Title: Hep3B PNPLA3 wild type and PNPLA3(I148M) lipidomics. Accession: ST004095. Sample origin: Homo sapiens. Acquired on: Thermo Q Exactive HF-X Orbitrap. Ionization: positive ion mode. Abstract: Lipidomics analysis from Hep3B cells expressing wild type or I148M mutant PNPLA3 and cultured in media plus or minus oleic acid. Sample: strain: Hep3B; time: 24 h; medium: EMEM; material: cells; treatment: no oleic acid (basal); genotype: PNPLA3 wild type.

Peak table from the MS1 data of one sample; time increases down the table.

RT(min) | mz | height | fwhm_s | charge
11.42 | 833.5882 | 7.6e5 | 6 | -
11.43 | 1482.0583 | 3.0e6 | 11 | -
11.43 | 758.6961 | 2.2e6 | 17 | -
11.43 | 758.4196 | 2.1e6 | 10 | -
11.43 | 757.5569 | 1.4e6 | 24 | -
11.43 | 1546.0894 | 9.3e5 | 15 | -
11.45 | 771.5138 | 1.6e6 | 10 | -
11.46 | 1508.0856 | 3.5e6 | 10 | 1
11.46 | 1521.0831 | 1.2e6 | 4 | -
11.46 | 851.5607 | 1.0e6 | 12 | -
11.47 | 1448.0664 | 2.7e6 | 7 | 1
11.47 | 1421.0161 | 1.1e6 | 6 | 1
11.47 | 792.0598 | 9.8e5 | 5 | -
11.49 | 752.5007 | 6.1e6 | 17 | -
11.49 | 764.7112 | 5.7e6 | 19 | -
11.49 | 788.5449 | 4.9e6 | 12 | -
11.49 | 723.5097 | 4.8e6 | 10 | 1
11.49 | 796.5244 | 2.4e6 | 9 | 1
11.49 | 784.5007 | 2.3e6 | 12 | -
11.49 | 784.5164 | 2.0e6 | 10 | -
11.49 | 778.1985 | 1.9e6 | 10 | -
11.49 | 710.9481 | 1.3e6 | 6 | -
11.49 | 584.4730 | 1.0e6 | 16 | -
11.49 | 538.5185 | 8.9e5 | 7 | -
11.49 | 607.3911 | 7.7e5 | 10 | -
11.50 | 1432.0375 | 4.0e6 | 4 | 1
11.50 | 738.5045 | 3.6e6 | 7 | 1
11.50 | 722.1609 | 9.2e5 | 5 | -
11.50 | 779.1909 | 8.3e5 | 8 | -
11.52 | 880.5898 | 3.1e6 | 8 | 1
11.52 | 523.4725 | 1.5e6 | 6 | -
11.53 | 1528.0458 | 2.9e6 | 6 | 1
11.53 | 1458.0534 | 2.6e6 | 6 | 1
11.53 | 863.5624 | 1.5e6 | 4 | -
11.53 | 282.2789 | 1.5e6 | 12 | -
11.55 | 725.5174 | 1.6e6 | 7 | -
11.55 | 828.6224 | 1.0e6 | 6 | -
11.55 | 819.3581 | 7.3e5 | 7 | -
11.56 | 1501.1015 | 4.2e6 | 13 | 1
11.56 | 1624.0787 | 3.2e6 | 6 | 1
11.56 | 1570.1030 | 2.7e6 | 10 | 1
11.56 | 1569.1612 | 1.4e6 | 6 | -
11.56 | 636.4960 | 9.3e5 | 11 | -
11.56 | 687.6314 | 8.6e5 | 20 | -
11.56 | 762.4869 | 8.1e5 | 11 | -
11.56 | 805.8101 | 6.6e5 | 4 | -
11.58 | 1554.0715 | 5.2e6 | 7 | 1
11.58 | 834.5269 | 5.0e6 | 9 | 1
11.58 | 1484.0668 | 2.6e6 | 9 | 1
11.58 | 564.5349 | 1.4e6 | 8 | -
11.58 | 1574.0672 | 1.4e6 | 6 | 1
11.58 | 748.4921 | 7.8e5 | 7 | -
11.59 | 667.6136 | 1.3e6 | 21 | -
11.59 | 1578.0704 | 1.0e6 | 10 | 1
11.59 | 790.5754 | 9.8e5 | 4 | -
11.60 | 764.5293 | 4.8e6 | 25 | 1
11.60 | 1462.0836 | 1.2e6 | 7 | -
11.60 | 864.5699 | 1.1e6 | 12 | -
11.60 | 657.5913 | 9.1e5 | 8 | -
11.60 | 512.4153 | 8.3e5 | 10 | -
11.62 | 846.6000 | 2.6e6 | 12 | 1
11.62 | 1596.1173 | 1.5e6 | 17 | 1
11.62 | 600.4678 | 1.1e6 | 17 | -
11.64 | 1580.0842 | 1.6e6 | 9 | 1
11.65 | 1478.1150 | 2.0e6 | 14 | 1
11.65 | 1650.0941 | 2.0e6 | 5 | 1
11.65 | 751.5320 | 1.1e6 | 6 | -
11.65 | 628.5052 | 5.3e5 | 5 | -
11.66 | 728.5221 | 5.2e6 | 7 | 1
11.66 | 653.5494 | 4.8e6 | 7 | 1
11.66 | 860.5407 | 2.6e6 | 8 | 1
11.66 | 770.5077 | 1.4e6 | 5 | -
11.66 | 274.2737 | 9.4e5 | 19 | -
11.66 | 731.5404 | 8.6e5 | 6 | -
11.68 | 774.5429 | 4.9e6 | 8 | 1
11.68 | 799.5484 | 1.7e6 | 7 | -
11.68 | 540.4469 | 1.1e6 | 11 | -
11.68 | 1452.0997 | 1.1e6 | 8 | -
11.68 | 672.5245 | 6.4e5 | 11 | -
11.69 | 549.4872 | 8.8e5 | 9 | -
11.69 | 1559.1077 | 8.5e5 | 9 | -
11.71 | 804.5524 | 4.9e6 | 9 | 1
11.71 | 759.7014 | 2.0e6 | 3 | -
11.71 | 313.2735 | 1.9e6 | 10 | -
11.71 | 690.5415 | 1.8e6 | 10 | -
11.71 | 1485.1601 | 1.8e6 | 7 | 1
11.71 | 791.5732 | 1.4e6 | 21 | -
11.71 | 726.2424 | 9.9e5 | 9 | -
11.71 | 1598.1261 | 7.7e5 | 7 | -
11.71 | 764.5914 | 7.0e5 | 4 | -
11.72 | 753.5486 | 2.3e6 | 7 | -
11.72 | 1511.1734 | 2.2e6 | 9 | 1
11.72 | 1473.1589 | 1.6e6 | 10 | 1
11.72 | 886.6307 | 1.4e6 | 14 | -
11.72 | 722.5965 | 7.3e5 | 9 | -
11.74 | 615.5342 | 1.9e6 | 6 | -
11.74 | 714.9322 | 1.1e6 | 10 | -
11.74 | 1565.1373 | 7.2e5 | 11 | -
11.74 | 666.6583 | 6.2e5 | 4 | -
11.75 | 1499.1751 | 4.2e6 | 10 | -
